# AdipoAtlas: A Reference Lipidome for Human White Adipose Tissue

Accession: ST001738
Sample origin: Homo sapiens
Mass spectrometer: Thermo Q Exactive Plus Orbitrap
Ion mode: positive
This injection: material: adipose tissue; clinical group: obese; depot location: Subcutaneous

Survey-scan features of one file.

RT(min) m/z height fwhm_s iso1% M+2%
23.18 177.055 3.7e6 120 - -
23.21 141.000 5.8e6 6 - -
23.23 214.099 5.1e5 3 - -
23.24 114.092 1.7e6 5 - -
23.24 149.023 3.0e6 14 - -
23.24 214.085 2.0e6 12 - -
23.24 214.095 1.9e6 14 - -
23.24 159.030 1.4e6 9 - -
23.25 160.023 9.2e5 35 10 -
23.26 850.697 3.7e6 13 - -
23.26 865.667 1.6e6 12 57 19
23.29 102.092 3.6e6 10 - -
23.30 899.709 1.0e6 13 66 -
23.30 851.700 9.8e5 12 22 -
23.30 875.709 5.8e6 15 61 -
23.30 901.725 3.6e6 16 67 22
23.30 212.074 2.5e6 9 - -
23.30 223.096 1.7e6 114 - -
23.30 894.754 1.6e6 16 73 -
23.30 917.699 1.0e6 15 68 -
23.30 892.687 9.0e5 15 - -
23.30 338.342 7.6e5 206 - -
23.31 144.982 3.9e6 32 - -
23.31 146.980 1.8e6 5 - -
23.31 785.662 5.3e5 10 - -
23.34 807.726 9.0e5 11 33 -
23.34 811.678 8.2e5 12 - -
23.34 781.710 6.2e5 9 32 -
23.36 141.000 5.7e6 4 - -
23.37 214.095 1.7e6 7 - -
23.37 118.065 1.8e6 8 - -
23.37 146.980 1.7e6 8 - -
23.38 159.011 3.1e6 178 - -
23.38 920.769 1.9e6 10 66 -
23.38 832.738 1.8e6 12 - -
23.38 891.683 1.6e6 19 - -
23.38 806.722 1.6e6 11 - -
23.38 780.707 1.0e6 9 - -
23.38 837.694 8.7e5 10 51 -
23.38 946.785 7.0e5 9 64 -
23.38 951.740 5.4e5 7 54 -
23.41 214.084 2.2e6 30 - -
23.42 833.741 8.8e5 11 - -
23.43 925.725 1.2e6 8 59 -
23.43 214.085 2.3e6 8 - -
23.43 159.030 1.2e6 4 - -
23.43 200.074 6.9e5 230 - -
23.46 114.092 1.7e6 5 - -
23.47 214.095 2.0e6 15 - -
23.47 199.189 1.8e6 22 - -
23.49 102.092 3.1e6 5 - -
23.49 858.754 1.5e6 11 57 17
23.49 705.582 9.7e5 6 51 10
23.49 863.709 8.1e5 8 68 25
23.49 212.074 2.6e6 11 - -
23.50 149.023 2.9e6 7 - -
23.50 927.740 1.6e6 12 - -
23.50 884.769 5.8e5 12 70 19
23.51 214.084 2.3e6 23 - -
23.51 284.295 6.1e5 220 - -
23.53 700.626 2.0e6 8 - -
23.54 121.123 1.8e6 73 - -
23.54 114.092 1.6e6 9 - -
23.56 701.630 9.3e5 8 30 -
23.56 118.065 1.7e6 17 - -
23.56 841.667 1.7e6 11 52 20
23.56 928.743 1.1e6 10 - -
23.56 801.684 6.4e5 10 - -
23.57 799.678 3.8e6 9 - -
23.57 102.092 2.5e6 4 - -
23.60 214.085 1.7e6 4 - -
23.61 214.095 1.9e6 19 - -
23.61 233.112 5.5e5 176 - -
23.62 815.652 5.7e5 9 67 -
23.62 800.681 1.9e6 9 - -
23.62 853.715 1.6e6 8 - -
23.62 521.456 5.5e5 8 31 -
23.66 867.683 1.6e6 13 58 -
23.66 773.662 8.0e5 6 - -
23.66 523.472 5.8e5 11 - -
23.67 214.084 1.7e6 7 - -
23.69 149.023 2.4e6 5 - -
23.69 160.023 9.8e5 24 - -
23.73 901.797 1.3e6 11 - -
23.75 159.030 1.4e6 10 - -
23.75 903.740 5.0e6 15 63 -
23.76 114.092 1.5e6 5 - -
23.77 214.084 2.1e6 11 - -
23.79 118.065 1.6e6 6 - -
23.80 893.699 2.4e6 11 57 19
23.80 919.714 9.0e5 21 - -
23.81 948.800 1.3e6 9 - -
23.84 102.092 3.5e6 11 - -
23.84 927.740 2.3e6 8 64 -
23.84 949.804 1.1e6 7 - -
23.84 810.744 6.2e5 8 - -
23.85 121.122 1.9e6 23 - -
23.85 920.718 6.4e5 13 - -
23.85 943.714 5.1e5 6 70 -
23.86 146.980 1.4e6 9 - -
